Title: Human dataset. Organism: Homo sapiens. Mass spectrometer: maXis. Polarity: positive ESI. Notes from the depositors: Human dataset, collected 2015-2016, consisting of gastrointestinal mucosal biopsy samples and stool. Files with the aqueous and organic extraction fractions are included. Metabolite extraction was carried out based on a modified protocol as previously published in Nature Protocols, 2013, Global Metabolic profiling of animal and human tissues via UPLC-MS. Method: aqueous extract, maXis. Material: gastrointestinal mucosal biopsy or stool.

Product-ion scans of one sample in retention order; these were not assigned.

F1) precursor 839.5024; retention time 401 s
idx        m/z        Intensity
--------------------------------
1          839.5050   999
2          837.4969   78
3          716.4278   76
4          715.4285   169
5          643.4083   49
6          642.3955   64
7          595.3431   70
8          590.3436   107
9          589.3399   51
10         545.2869   50
11         517.3145   58
12         420.2015   57
13         402.1884   56
14         180.1010   121

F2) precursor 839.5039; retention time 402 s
idx        m/z        Intensity
--------------------------------
1          839.5045   999
2          716.4328   129
3          715.4267   233
4          714.4139   62
5          643.4006   45
6          642.3989   54
7          595.3448   45
8          591.3439   59
9          590.3455   95
10         589.3377   86
11         545.2886   45
12         517.3155   70
13         293.1873   52
14         180.1000   80

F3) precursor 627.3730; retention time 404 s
idx        m/z        Intensity
--------------------------------
1          625.3442   40
2          625.0363   53
3          624.0289   72
4          593.3303   56
5          468.2413   47
6          336.1978   140
7          335.1951   332
8          211.1142   124
9          210.1119   999
10         193.1041   95
11         192.1015   805
12         180.1011   172
13         150.0907   63
14         126.0903   51

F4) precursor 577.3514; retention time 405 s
idx        m/z        Intensity
--------------------------------
1          577.3518   999
2          575.3185   106
3          575.2510   108
4          505.3325   363
5          451.1574   85
6          450.1523   207
7          331.0948   79
8          330.0945   265
9          293.1800   72
10         282.1650   78
11         226.0866   81
12         187.1482   85
13         180.1022   154
14         168.1014   88

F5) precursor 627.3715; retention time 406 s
idx        m/z        Intensity
--------------------------------
1          624.0336   103
2          593.3374   48
3          468.2470   86
4          336.2002   71
5          335.1949   330
6          212.1195   40
7          211.1154   164
8          210.1119   999
9          193.1044   59
10         192.1006   697
11         180.1019   132
12         168.1034   41
13         150.0906   84
14         126.0927   56

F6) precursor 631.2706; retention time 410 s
idx        m/z        Intensity
--------------------------------
1          507.1804   294
2          506.1783   999
3          488.1692   531
4          463.2072   274
5          462.1978   678
6          444.1879   204
7          311.1393   199
8          297.1234   310
9          285.1552   209
10         283.1075   221
11         279.1122   177
12         265.1021   158
13         180.1029   201
14         168.1036   143

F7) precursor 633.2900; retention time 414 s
idx        m/z        Intensity
--------------------------------
1          506.1803   200
2          488.1658   166
3          465.2203   223
4          464.2161   567
5          447.2117   114
6          446.2069   378
7          420.2218   154
8          345.1438   999
9          311.1373   250
10         299.1374   266
11         286.1590   114
12         285.1584   624
13         180.1016   444
14         166.0845   160

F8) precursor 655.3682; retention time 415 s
idx        m/z        Intensity
--------------------------------
1          653.2600   84
2          355.1248   42
3          327.1670   33
4          321.1434   30
5          303.1712   47
6          240.1119   40
7          239.1084   120
8          238.1071   999
9          236.1275   76
10         206.0807   102
11         180.1020   68
12         168.1019   34
13         162.0921   71
14         126.0886   60

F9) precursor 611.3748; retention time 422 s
idx        m/z        Intensity
--------------------------------
1          593.3336   20
2          470.2611   19
3          468.2448   41
4          344.1651   19
5          320.2048   80
6          319.2001   207
7          301.1582   18
8          195.1202   126
9          194.1167   999
10         180.1024   76
11         168.1018   26
12         150.0936   25
13         134.0956   25
14         126.0913   31

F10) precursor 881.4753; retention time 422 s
idx        m/z        Intensity
--------------------------------
1          881.4775   440
2          757.3978   98
3          593.3265   149
4          590.3055   266
5          589.2967   574
6          549.3362   140
7          466.2246   177
8          465.2187   343
9          464.2170   999
10         424.2559   114
11         347.1613   142
12         305.1842   116
13         257.1618   177
14         180.1000   148

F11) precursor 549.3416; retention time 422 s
idx        m/z        Intensity
--------------------------------
1          549.3417   65
2          547.3572   117
3          426.2715   45
4          424.2554   56
5          422.2426   90
6          300.1825   134
7          299.1730   60
8          258.1664   71
9          257.1641   418
10         255.1485   54
11         181.1047   118
12         180.1014   999
13         134.0963   150
14         132.0791   65

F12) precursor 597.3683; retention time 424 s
idx        m/z        Intensity
--------------------------------
1          470.2629   17
2          345.1802   15
3          306.1887   73
4          305.1869   295
5          303.1696   45
6          182.1072   40
7          181.1060   622
8          180.1052   999
9          168.1015   12
10         162.0910   14
11         138.0913   40
12         126.0922   81
13         121.0884   16
14         120.0811   22

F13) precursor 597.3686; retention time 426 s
idx        m/z        Intensity
--------------------------------
1          470.2633   22
2          306.1881   62
3          305.1870   301
4          303.1700   22
5          182.1075   44
6          181.1059   609
7          180.1053   999
8          168.1012   13
9          162.0913   14
10         138.0919   36
11         126.0921   91
12         121.0883   15
13         120.0813   23

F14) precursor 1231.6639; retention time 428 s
idx        m/z        Intensity
--------------------------------
1          1231.6665  620
2          637.3127   99
3          636.3123   393
4          635.3110   999
5          633.2971   76
6          619.3393   44
7          595.3461   49
8          511.2312   140
9          510.2244   502
10         457.2197   64
11         456.2134   218
12         367.1523   64
13         349.1424   102
14         331.1331   68

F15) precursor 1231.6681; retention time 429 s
idx        m/z        Intensity
--------------------------------
1          1231.6676  640
2          1229.6575  78
3          637.3151   108
4          636.3126   403
5          635.3102   999
6          511.2293   189
7          510.2262   553
8          456.2173   174
9          385.1367   58
10         367.1508   96
11         349.1434   84
12         331.1325   51
13         305.1840   51
14         180.1008   57

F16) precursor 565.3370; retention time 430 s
idx        m/z        Intensity
--------------------------------
1          563.3475   139
2          442.2206   109
3          349.1460   129
4          291.1689   128
5          275.1747   70
6          273.1588   77
7          262.1647   68
8          261.1549   130
9          259.1785   82
10         181.1053   80
11         180.1014   999
12         166.0890   87
13         150.0929   85
14         136.1115   124

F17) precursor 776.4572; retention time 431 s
idx        m/z        Intensity
--------------------------------
1          489.2764   17
2          486.2846   60
3          485.2818   304
4          484.2798   968
5          360.1975   75
6          359.1956   254
7          306.1858   27
8          305.1846   148
9          303.1694   59
10         299.1728   19
11         286.1435   28
12         181.1050   148
13         180.1017   999
14         126.0905   20

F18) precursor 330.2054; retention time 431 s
idx        m/z        Intensity
--------------------------------
1          330.2033   999
2          270.2516   122
3          255.2125   276
4          202.0918   121
5          201.0931   182
6          181.1082   120
7          180.1019   215
8          171.1124   121
9          150.0595   123
10         149.0611   141
11         135.0485   157
12         133.1043   123
13         123.0446   234
14         95.0877    126

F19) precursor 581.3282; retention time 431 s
idx        m/z        Intensity
--------------------------------
1          581.3273   999
2          579.3497   92
3          564.3139   91
4          563.3231   194
5          546.3070   66
6          479.2321   60
7          457.2396   50
8          456.2441   48
9          422.2372   161
10         421.2249   105
11         287.1365   54
12         286.1422   58
13         257.1641   47
14         180.1004   159

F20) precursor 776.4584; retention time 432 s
idx        m/z        Intensity
--------------------------------
1          486.2859   55
2          485.2823   261
3          484.2794   882
4          360.1978   70
5          359.1950   277
6          306.1882   18
7          305.1860   113
8          304.1717   14
9          303.1694   42
10         286.1440   27
11         182.1081   13
12         181.1048   102
13         180.1019   999
14         126.0903   14

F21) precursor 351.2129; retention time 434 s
idx        m/z        Intensity
--------------------------------
1          351.2135   999
2          349.3306   126
3          336.3073   148
4          309.1327   220
5          308.1265   129
6          266.2916   127
7          262.1439   123
8          226.0949   185
9          218.1202   171
10         206.0492   136
11         191.1425   146
12         180.1013   187
13         147.1188   144
14         124.9966   140

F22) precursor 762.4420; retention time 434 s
idx        m/z        Intensity
--------------------------------
1          472.2664   64
2          471.2654   202
3          470.2624   740
4          347.1875   38
5          346.1848   68
6          345.1803   367
7          306.1918   47
8          305.1846   103
9          303.1644   36
10         286.1423   67
11         194.1156   42
12         181.1041   88
13         180.1011   999
14         166.0866   63

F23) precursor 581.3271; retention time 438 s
idx        m/z        Intensity
--------------------------------
1          581.3278   999
2          579.3378   87
3          579.3300   68
4          563.3210   99
5          523.3226   52
6          479.2169   35
7          257.1653   43
8          185.0414   34
9          180.0990   69
10         162.1136   85
11         152.0708   33
12         150.0878   33
13         109.0609   34
14         108.0797   43

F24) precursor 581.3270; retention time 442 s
idx        m/z        Intensity
--------------------------------
1          581.3277   999
2          579.3141   333
3          563.3212   73
4          524.3237   41
5          523.3248   41
6          454.2433   41
7          447.2881   37
8          436.2133   41
9          423.2495   39
10         313.1377   37
11         281.1479   37
12         257.1660   99
13         180.1012   82
14         162.0565   40

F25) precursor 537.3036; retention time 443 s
idx        m/z        Intensity
--------------------------------
1          537.3021   999
2          535.2890   188
3          534.3798   45
4          519.2901   79
5          479.2988   74
6          412.1950   44
7          257.1033   38
8          211.1300   34
9          189.1261   39
10         180.1013   70
11         173.1279   34
12         168.0992   74
13         166.0865   42
14         147.1158   37

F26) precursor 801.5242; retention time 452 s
idx        m/z        Intensity
--------------------------------
1          432.2776   13
2          431.2721   28
3          429.2638   14
4          415.2716   25
5          414.2676   217
6          413.2650   999
7          412.2525   231
8          411.2498   763
9          410.2574   11
10         409.2510   12
11         391.2842   25
12         373.2744   27
13         355.2626   15

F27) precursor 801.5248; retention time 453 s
idx        m/z        Intensity
--------------------------------
1          431.2729   25
2          415.2699   32
3          414.2690   195
4          413.2638   999
5          412.2522   187
6          411.2494   708
7          392.2828   14
8          391.2842   25
9          374.2766   18
10         373.2742   22
11         356.2139   19
12         355.2626   15
13         293.1790   13
14         180.1003   20

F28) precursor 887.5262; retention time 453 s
idx        m/z        Intensity
--------------------------------
1          597.3538   88
2          596.3509   250
3          595.3471   730
4          498.3176   71
5          471.2655   247
6          470.2628   639
7          431.2713   279
8          430.2687   999
9          306.1874   101
10         305.1848   475
11         303.1687   247
12         293.1845   87
13         291.1674   87
14         180.1018   680

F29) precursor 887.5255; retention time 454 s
idx        m/z        Intensity
--------------------------------
1          596.3497   288
2          595.3459   773
3          471.2671   172
4          470.2623   615
5          431.2726   268
6          430.2688   999
7          306.1895   87
8          305.1845   419
9          304.1721   53
10         303.1692   233
11         293.1847   106
12         291.1663   56
13         181.1058   94
14         180.1015   697

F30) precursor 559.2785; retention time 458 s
idx        m/z        Intensity
--------------------------------
1          475.1923   250
2          474.1892   999
3          446.1945   281
4          389.1024   214
5          361.1040   569
6          326.1356   385
7          298.1436   813
8          213.0543   225
9          201.0556   309
10         192.1000   332
11         180.1018   249
12         166.0851   219
13         161.0585   283
14         140.1081   238

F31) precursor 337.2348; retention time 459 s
idx        m/z        Intensity
--------------------------------
1          337.2346   999
2          335.2419   589
3          280.2580   238
4          242.0693   194
5          224.0606   190
6          215.1173   115
7          206.0470   298
8          204.0294   111
9          190.1285   106
10         180.0994   382
11         159.1070   132
12         147.1142   117
13         124.0448   108
14         123.0436   311

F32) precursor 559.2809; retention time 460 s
idx        m/z        Intensity
--------------------------------
1          474.1888   999
2          448.2057   511
3          446.1953   356
4          434.1719   329
5          361.1062   538
6          337.2355   343
7          300.1492   374
8          298.1428   430
9          201.0591   728
10         192.1012   352
11         180.1006   336
12         175.1479   358
13         166.0857   446
14         112.0759   495

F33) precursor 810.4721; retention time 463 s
idx        m/z        Intensity
--------------------------------
1          810.4720   560
2          807.5152   92
3          497.3299   136
4          373.2741   115
5          373.1303   79
6          372.1269   338
7          355.1206   271
8          354.1162   999
9          337.2310   147
10         261.1837   102
11         247.1636   81
12         205.1957   183
13         196.0982   329
14         180.0988   121

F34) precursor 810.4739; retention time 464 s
idx        m/z        Intensity
--------------------------------
1          810.4730   999
2          808.4953   246
3          417.3320   271
4          372.1283   595
5          357.2706   262
6          355.2623   386
7          355.1179   461
8          354.1165   955
9          337.2315   237
10         293.2439   249
11         247.1705   260
12         201.1641   219
13         196.0987   659
14         180.0970   374

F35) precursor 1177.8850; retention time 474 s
idx        m/z        Intensity
--------------------------------
1          787.5968   41
2          786.5952   201
3          785.5932   287
4          768.5833   31
5          767.5800   53
6          393.2987   43
7          376.2921   101
8          375.2894   424
9          359.2842   63
10         358.2827   657
11         357.9008   32
12         357.2805   999
13         340.2713   31
14         339.2678   132

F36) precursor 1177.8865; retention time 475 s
idx        m/z        Intensity
--------------------------------
1          787.5974   33
2          786.5956   181
3          785.5934   288
4          768.5833   24
5          767.5809   46
6          393.2988   42
7          376.2922   94
8          375.2898   456
9          359.2846   68
10         358.2827   660
11         357.9014   32
12         357.2808   999
13         340.2710   36
14         339.2673   153

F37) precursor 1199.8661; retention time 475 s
idx        m/z        Intensity
--------------------------------
1          809.5744   24
2          808.5752   87
3          807.5720   145
4          805.5490   15
5          434.2944   26
6          433.2906   87
7          417.2871   41
8          416.2843   240
9          415.2815   999
10         414.2699   34
11         413.2641   126

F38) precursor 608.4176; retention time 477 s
idx        m/z        Intensity
--------------------------------
1          450.2603   73
2          449.2565   353
3          447.2412   213
4          431.2459   441
5          430.2361   71
6          429.2309   193
7          413.2358   108
8          395.2237   73
9          358.2805   302
10         357.2775   999
11         339.2676   110
12         275.2034   76
13         247.1691   73
14         215.1803   82

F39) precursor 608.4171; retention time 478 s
idx        m/z        Intensity
--------------------------------
1          467.2663   138
2          450.2575   124
3          449.2557   273
4          447.2409   154
5          431.2444   405
6          430.2338   81
7          429.2288   145
8          413.2354   155
9          410.7598   65
10         410.2578   81
11         358.2795   259
12         357.2780   999
13         275.1973   74
14         215.1774   91

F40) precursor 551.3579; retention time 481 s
idx        m/z        Intensity
--------------------------------
1          427.2772   19
2          426.2727   51
3          306.1893   13
4          305.1858   48
5          301.1893   53
6          260.1817   50
7          259.1802   221
8          181.1047   120
9          180.1020   999
10         137.1152   21
11         136.1123   262
12         134.0971   13
13         126.0905   16
14         124.0760   25

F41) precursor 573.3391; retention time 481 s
idx        m/z        Intensity
--------------------------------
1          573.3388   483
2          449.2558   120
3          357.2796   132
4          328.1701   81
5          327.1652   478
6          316.1705   149
7          315.1660   999
8          283.1767   65
9          281.1599   155
10         269.1588   64
11         203.0886   182
12         202.0826   938
13         148.0723   238
14         146.0565   182

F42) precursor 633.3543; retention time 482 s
idx        m/z        Intensity
--------------------------------
1          633.3569   999
2          631.3980   195
3          449.2589   166
4          411.2482   166
5          357.2750   267
6          315.1623   155
7          274.1043   139
8          199.1450   158
9          181.1059   163
10         180.1008   192
11         169.0973   123
12         143.0888   140
13         131.0876   133
14         130.0863   319

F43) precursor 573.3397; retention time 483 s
idx        m/z        Intensity
--------------------------------
1          573.3387   389
2          357.2820   84
3          328.1661   85
4          327.1670   345
5          323.1717   74
6          316.1700   179
7          315.1672   836
8          283.1795   71
9          281.1642   113
10         269.1646   95
11         203.0869   141
12         202.0825   999
13         148.0739   266
14         146.0588   112

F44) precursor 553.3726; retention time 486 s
idx        m/z        Intensity
--------------------------------
1          426.2735   52
2          306.1896   26
3          305.1846   55
4          301.1912   15
5          261.1945   35
6          260.1818   20
7          259.1784   99
8          181.1051   121
9          180.1017   999
10         138.0895   23
11         137.1151   29
12         136.1117   204
13         126.0907   32
14         124.0754   20

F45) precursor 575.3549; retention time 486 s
idx        m/z        Intensity
--------------------------------
1          575.3582   283
2          573.3495   223
3          452.2538   70
4          328.1716   129
5          327.1663   388
6          316.1721   305
7          315.1658   999
8          283.1749   79
9          281.1592   105
10         259.1817   72
11         203.0876   87
12         202.0834   799
13         162.1124   87
14         148.0734   352

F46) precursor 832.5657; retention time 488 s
idx        m/z        Intensity
--------------------------------
1          448.2552   39
2          441.2775   290
3          440.2745   707
4          439.2452   35
5          423.2693   72
6          422.2652   205
7          383.3302   69
8          379.2223   165
9          357.2786   57
10         300.2591   172
11         299.2562   999
12         268.2612   66
13         216.0626   76
14         180.0994   44

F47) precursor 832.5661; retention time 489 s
idx        m/z        Intensity
--------------------------------
1          443.2767   40
2          442.2825   55
3          441.2763   214
4          440.2756   884
5          423.2651   59
6          422.2624   240
7          401.3356   54
8          383.3337   57
9          379.2221   94
10         357.2794   60
11         301.2639   41
12         300.2602   212
13         299.2567   999
14         268.2594   66

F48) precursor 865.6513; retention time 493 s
idx        m/z        Intensity
--------------------------------
1          473.3619   97
2          456.3557   307
3          455.3499   999
4          438.3440   96
5          437.3383   263
6          427.3522   179
7          409.3448   180
8          358.2803   270
9          357.2777   996
10         339.2657   124
11         247.1688   200
12         219.1731   215
13         203.1769   158
14         191.1796   602

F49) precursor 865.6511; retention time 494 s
idx        m/z        Intensity
--------------------------------
1          473.3521   120
2          456.3538   337
3          455.3498   854
4          437.3365   175
5          427.3557   192
6          409.3459   223
7          358.2803   250
8          357.2779   999
9          247.1681   147
10         233.1494   83
11         219.1734   144
12         203.1789   102
13         191.1785   442
14         189.1629   82

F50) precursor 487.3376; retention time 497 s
idx        m/z        Intensity
--------------------------------
1          487.3369   999
2          485.3245   432
3          201.1645   278
4          201.1244   233
5          191.1791   224
6          189.1623   345
7          187.1479   300
8          161.1324   289
9          159.1172   273
10         151.0754   218
11         149.0958   327
12         147.1147   267
13         121.1002   305
14         105.0697   215

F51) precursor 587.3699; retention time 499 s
idx        m/z        Intensity
--------------------------------
1          587.3667   999
2          585.3665   98
3          558.0156   67
4          414.2218   63
5          365.2654   274
6          342.2424   73
7          301.1500   87
8          299.1376   104
9          286.1398   67
10         283.1427   81
11         263.2341   100
12         253.2039   76
13         180.1005   75
14         144.1017   108

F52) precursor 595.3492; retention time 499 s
idx        m/z        Intensity
--------------------------------
1          595.3504   999
2          593.3901   212
3          557.3068   153
4          471.2705   254
5          470.2651   853
6          422.3488   155
7          346.1816   169
8          345.1772   492
9          344.1711   296
10         303.1919   238
11         301.1497   191
12         257.1617   234
13         180.1024   922
14         162.1107   783

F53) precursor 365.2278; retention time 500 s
idx        m/z        Intensity
--------------------------------
1          365.2270   999
2          363.2466   118
3          298.0889   133
4          254.0802   152
5          249.1743   102
6          249.1143   104
7          230.1163   104
8          189.1631   136
9          173.1335   112
10         161.0900   102
11         157.0538   102
12         147.0813   104
13         143.0883   106
14         84.9894    123

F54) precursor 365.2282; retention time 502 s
idx        m/z        Intensity
--------------------------------
1          365.2260   999
2          363.3057   80
3          363.2100   89
4          350.3022   131
5          224.0914   99
6          211.0861   78
7          196.1301   85
8          192.1233   80
9          163.1467   82
10         159.1149   110
11         147.1181   151
12         138.0642   78
13         133.1037   97
14         107.0883   97

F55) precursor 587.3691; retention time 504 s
idx        m/z        Intensity
--------------------------------
1          587.3699   669
2          585.3676   84
3          558.0061   98
4          464.2194   74
5          440.2695   65
6          366.2650   71
7          365.2692   148
8          303.1701   73
9          300.1426   68
10         299.1377   999
11         180.1006   314
12         166.0877   72
13         130.0515   74
14         126.0927   67

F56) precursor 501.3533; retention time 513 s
idx        m/z        Intensity
--------------------------------
1          501.3543   999
2          499.3709   392
3          498.3724   46
4          498.3262   41
5          415.3095   43
6          395.2600   31
7          337.2716   83
8          334.2375   34
9          247.1669   33
10         203.0706   37
11         187.1483   38
12         175.1461   45
13         147.1138   43
14         105.0662   34

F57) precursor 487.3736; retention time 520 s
idx        m/z        Intensity
--------------------------------
1          487.3713   999
2          485.3379   165
3          314.2734   108
4          313.2744   197
5          229.1585   80
6          225.1675   84
7          225.0847   81
8          211.1399   121
9          211.1117   74
10         201.1617   85
11         133.1029   121
12         119.0847   92
13         107.0860   80
14         95.0878    76

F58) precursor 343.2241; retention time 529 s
idx        m/z        Intensity
--------------------------------
1          343.2238   999
2          227.1825   30
3          196.0845   37
4          195.0855   38
5          190.1697   41
6          189.1628   27
7          183.0841   35
8          180.1387   36
9          173.1236   46
10         164.1022   42
11         133.1002   30
12         131.0544   36
13         113.9672   36
14         109.1017   35

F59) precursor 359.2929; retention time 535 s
idx        m/z        Intensity
--------------------------------
1          359.2911   600
2          323.2726   270
3          249.1835   374
4          195.1378   343
5          189.1631   268
6          163.1481   558
7          161.1314   358
8          149.1322   775
9          147.1156   271
10         135.1168   999
11         133.1009   363
12         121.1015   582
13         109.1013   444
14         107.0852   406

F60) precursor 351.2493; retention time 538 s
idx        m/z        Intensity
--------------------------------
1          351.2477   999
2          349.2294   134
3          335.1701   71
4          327.1735   66
5          319.1223   67
6          306.1000   63
7          243.0611   73
8          180.1453   149
9          179.1406   109
10         167.0163   67
11         152.1087   69
12         135.0454   102
13         114.0644   111
14         107.0878   112

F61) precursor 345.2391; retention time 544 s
idx        m/z        Intensity
--------------------------------
1          345.2368   939
2          343.2160   547
3          327.1576   297
4          307.1979   189
5          290.1265   192
6          251.1543   192
7          225.1648   205
8          203.1783   226
9          187.1462   187
10         184.0069   202
11         167.0550   200
12         163.1185   192
13         136.0466   308
14         135.0428   999

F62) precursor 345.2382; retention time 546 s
idx        m/z        Intensity
--------------------------------
1          343.2224   32
2          222.1851   85
3          177.0914   39
4          168.1375   66
5          163.0733   31
6          154.1224   37
7          149.0585   36
8          145.0663   35
9          137.0506   33
10         136.0470   127
11         135.0443   999
12         131.0482   31
13         112.0757   123
14         105.0342   28

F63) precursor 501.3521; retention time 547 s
idx        m/z        Intensity
--------------------------------
1          501.3546   963
2          499.3711   999
3          498.3664   120
4          483.3432   65
5          481.3130   59
6          469.3675   57
7          415.3187   48
8          395.1927   48
9          347.2578   47
10         337.2716   92
11         327.2843   56
12         316.2280   44
13         177.0865   52
14         109.1046   54

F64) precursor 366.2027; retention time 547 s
idx        m/z        Intensity
--------------------------------
1          366.2007   999
2          364.2729   163
3          337.1975   195
4          307.1912   167
5          254.2040   172
6          215.1888   165
7          201.1615   172
8          175.1454   171
9          165.0890   176
10         149.1328   174
11         149.0960   208
12         135.1202   202
13         121.0987   172
14         105.0713   227

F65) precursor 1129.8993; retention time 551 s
idx        m/z        Intensity
--------------------------------
1          361.2991   43
2          360.2973   462
3          359.2957   999
4          342.2859   57
5          341.2833   218
6          323.2724   70
7          263.1999   40
8          249.1842   44
9          223.1682   36
10         209.1530   37
11         195.1373   48
12         177.1635   36
13         163.1479   36
14         149.1324   45

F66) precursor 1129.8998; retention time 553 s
idx        m/z        Intensity
--------------------------------
1          361.2993   39
2          360.2975   437
3          359.2956   999
4          342.2858   53
5          341.2835   217
6          323.2721   73
7          263.1998   42
8          249.1841   50
9          223.1680   40
10         209.1529   39
11         195.1371   47
12         177.1633   36
13         163.1482   39
14         149.1329   39

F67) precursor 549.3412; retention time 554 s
idx        m/z        Intensity
--------------------------------
1          547.3551   14
2          422.2430   13
3          299.1805   10
4          259.1708   12
5          258.1670   174
6          257.1637   999
7          245.1614   10
8          230.1700   17
9          229.1691   47
10         199.1217   17
11         181.1043   18
12         180.1010   146

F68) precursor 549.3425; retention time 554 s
idx        m/z        Intensity
--------------------------------
1          547.3483   35
2          325.1970   12
3          323.1812   13
4          305.1806   13
5          299.1808   17
6          295.1498   12
7          263.1618   14
8          261.1439   44
9          259.1686   23
10         258.1664   171
11         257.1640   999
12         229.1694   59
13         181.1055   15
14         180.1003   150

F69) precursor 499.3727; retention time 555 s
idx        m/z        Intensity
--------------------------------
1          499.3731   999
2          497.3566   263
3          496.3473   19
4          471.3754   21
5          470.3669   49
6          469.3618   136
7          451.2706   39
8          433.2630   47
9          415.2520   62
10         397.2389   21
11         247.1675   23
12         191.1810   19
13         187.1465   19
14         163.1497   24

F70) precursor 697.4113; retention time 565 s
idx        m/z        Intensity
--------------------------------
1          697.4116   999
2          695.4498   16
3          694.4612   9
4          640.4061   12
5          639.4036   22
6          611.3000   10
7          549.2822   8
8          548.7886   12
9          375.2503   15
10         341.1943   11
11         323.2520   10
12         323.1886   10
13         321.2363   9
14         319.2197   11

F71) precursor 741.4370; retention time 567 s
idx        m/z        Intensity
--------------------------------
1          741.4370   999
2          739.5016   21
3          739.4555   19
4          684.4462   15
5          683.4448   24
6          415.2758   15
7          359.2878   18
8          357.2728   14
9          353.1645   15
10         351.2509   15
11         319.2204   30
12         279.2281   15
13         180.1010   19
14         107.0840   14

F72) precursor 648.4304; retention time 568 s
idx        m/z        Intensity
--------------------------------
1          648.4340   149
2          353.2625   160
3          353.1602   83
4          352.2533   160
5          351.2502   521
6          351.1649   110
7          335.1847   89
8          320.2254   232
9          319.2233   999
10         291.2310   251
11         247.2028   300
12         175.0958   90
13         147.0652   109
14         103.0395   273

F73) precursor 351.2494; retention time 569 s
idx        m/z        Intensity
--------------------------------
1          351.2457   999
2          349.2699   318
3          335.3087   235
4          335.2578   263
5          334.3069   442
6          332.2906   467
7          315.2766   183
8          278.2550   181
9          165.1297   306
10         163.1456   200
11         142.1259   224
12         135.1176   263
13         133.1020   237
14         95.0848    196

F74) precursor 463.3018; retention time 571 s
idx        m/z        Intensity
--------------------------------
1          463.3008   999
2          461.3170   17
3          403.2779   17
4          337.1565   30
5          199.0937   37
6          189.1255   55
7          166.0922   28
8          165.0902   29
9          159.1171   19
10         151.0729   31
11         150.0995   22
12         149.0961   350
13         142.0587   19
14         133.1037   24

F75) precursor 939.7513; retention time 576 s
idx        m/z        Intensity
--------------------------------
1          642.4911   17
2          641.4901   88
3          640.4895   357
4          639.4864   999
5          376.2442   14
6          375.2405   80
7          358.2342   60
8          357.2308   240
9          340.2232   41
10         339.2202   215
11         321.2099   14

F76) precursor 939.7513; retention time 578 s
idx        m/z        Intensity
--------------------------------
1          643.4804   11
2          642.4909   11
3          641.4910   79
4          640.4896   319
5          639.4866   999
6          376.2435   14
7          375.2412   64
8          358.2333   46
9          357.2307   250
10         340.2234   46
11         339.2202   200
12         321.2100   16

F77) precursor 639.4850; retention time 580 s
idx        m/z        Intensity
--------------------------------
1          639.4826   277
2          637.4622   39
3          376.2429   62
4          375.2397   224
5          358.2345   223
6          357.2300   895
7          341.2249   46
8          340.2221   201
9          339.2190   999
10         338.2742   40
11         337.2694   124
12         323.2547   47
13         322.2139   72
14         321.2091   371

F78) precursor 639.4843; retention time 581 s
idx        m/z        Intensity
--------------------------------
1          639.4821   267
2          637.4620   36
3          376.2445   47
4          375.2395   213
5          358.2339   158
6          357.2300   773
7          340.2238   153
8          339.2196   999
9          337.2721   55
10         323.2923   57
11         323.2551   44
12         322.2102   60
13         321.2089   413
14         287.2727   36

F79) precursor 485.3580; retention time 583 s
idx        m/z        Intensity
--------------------------------
1          485.3579   999
2          483.3459   37
3          483.3153   27
4          482.3640   15
5          323.2806   20
6          322.2769   87
7          321.2747   177
8          313.2719   30
9          277.2190   16
10         262.1618   18
11         193.1232   18
12         188.0698   42
13         187.0665   22
14         186.0605   25

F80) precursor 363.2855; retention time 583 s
idx        m/z        Intensity
--------------------------------
1          363.2850   282
2          358.2342   294
3          357.2310   495
4          346.3090   240
5          340.2206   236
6          339.2181   769
7          323.2466   273
8          322.2078   238
9          321.2089   962
10         305.2314   294
11         294.3129   999
12         151.0461   232
13         147.0797   243
14         107.0872   218

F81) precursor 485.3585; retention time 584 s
idx        m/z        Intensity
--------------------------------
1          485.3580   999
2          483.3483   25
3          323.2872   13
4          322.2791   38
5          321.2748   196
6          314.2780   15
7          313.2693   19
8          205.0917   15
9          188.0707   19
10         187.0708   17
11         163.1547   13
12         159.0883   14
13         155.0112   14
14         137.1313   13

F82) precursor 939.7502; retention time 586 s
idx        m/z        Intensity
--------------------------------
1          641.4871   87
2          640.4867   353
3          639.4849   999
4          638.4716   253
5          637.4684   589
6          636.4522   52
7          375.2402   90
8          373.2249   135
9          358.2326   63
10         357.2296   284
11         355.2142   184
12         340.2231   56
13         339.2196   255
14         337.2033   104

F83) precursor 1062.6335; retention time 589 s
idx        m/z        Intensity
--------------------------------
1          1062.6324  999
2          1035.6410  7
3          759.5829   8
4          639.4824   17
5          624.3327   7
6          599.2027   9
7          595.3282   7
8          589.3123   9
9          539.7926   8
10         531.3578   6
11         483.3386   7
12         458.3093   7
13         373.2194   6
14         180.1038   8

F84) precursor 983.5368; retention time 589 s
idx        m/z        Intensity
--------------------------------
1          983.5363   999
2          981.7098   14
3          980.7049   26
4          979.7007   30
5          956.5486   12
6          955.5445   14
7          683.4507   22
8          679.5157   18
9          639.4829   12
10         521.3333   10
11         501.2702   11
12         500.7500   12
13         385.2112   13
14         357.2295   23

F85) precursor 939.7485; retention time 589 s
idx        m/z        Intensity
--------------------------------
1          641.4874   96
2          640.4867   390
3          639.4838   999
4          638.4716   206
5          637.4690   495
6          636.4576   50
7          375.2404   90
8          373.2249   88
9          358.2332   64
10         357.2293   280
11         355.2145   186
12         340.2234   50
13         339.2197   210
14         337.2043   108

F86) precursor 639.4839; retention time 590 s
idx        m/z        Intensity
--------------------------------
1          639.4843   333
2          637.4643   102
3          375.2397   253
4          373.2245   167
5          358.2322   185
6          357.2299   742
7          355.2130   360
8          343.2184   95
9          340.2226   140
10         339.2194   999
11         338.2079   96
12         337.2028   194
13         323.2528   91
14         321.2081   296

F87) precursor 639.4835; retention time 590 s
idx        m/z        Intensity
--------------------------------
1          637.4675   260
2          375.2386   263
3          373.2244   434
4          361.2340   319
5          357.2294   667
6          356.2173   329
7          355.2141   999
8          343.2203   384
9          340.2241   214
10         339.2201   957
11         338.2072   245
12         337.2042   759
13         321.2361   504
14         321.2116   269

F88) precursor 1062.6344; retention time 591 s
idx        m/z        Intensity
--------------------------------
1          1062.6377  999
2          935.4903   70
3          822.4030   78
4          763.5032   52
5          761.4684   35
6          675.3336   39
7          601.2062   50
8          580.3224   36
9          553.2322   46
10         509.2335   44
11         484.2932   38
12         392.1942   57
13         371.1758   42
14         245.1337   50

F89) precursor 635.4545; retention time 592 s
idx        m/z        Intensity
--------------------------------
1          635.4520   412
2          633.4156   350
3          374.2259   79
4          373.2254   265
5          357.2104   45
6          356.2189   162
7          355.2140   999
8          339.2167   109
9          338.3160   54
10         338.2094   197
11         337.2074   871
12         321.2389   127
13         299.2551   102
14         281.2477   59

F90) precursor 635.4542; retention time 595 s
idx        m/z        Intensity
--------------------------------
1          635.4515   292
2          633.4169   354
3          374.2307   72
4          373.2235   357
5          357.2225   54
6          356.2176   245
7          355.2147   999
8          341.2479   27
9          339.2116   79
10         338.3119   44
11         338.2089   155
12         337.2059   966
13         321.2407   150
14         299.2565   48

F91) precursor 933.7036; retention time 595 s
idx        m/z        Intensity
--------------------------------
1          638.4655   13
2          637.4609   83
3          636.4579   312
4          635.4553   999
5          373.2252   52
6          356.2179   29
7          355.2150   179
8          338.2072   22
9          337.2045   124
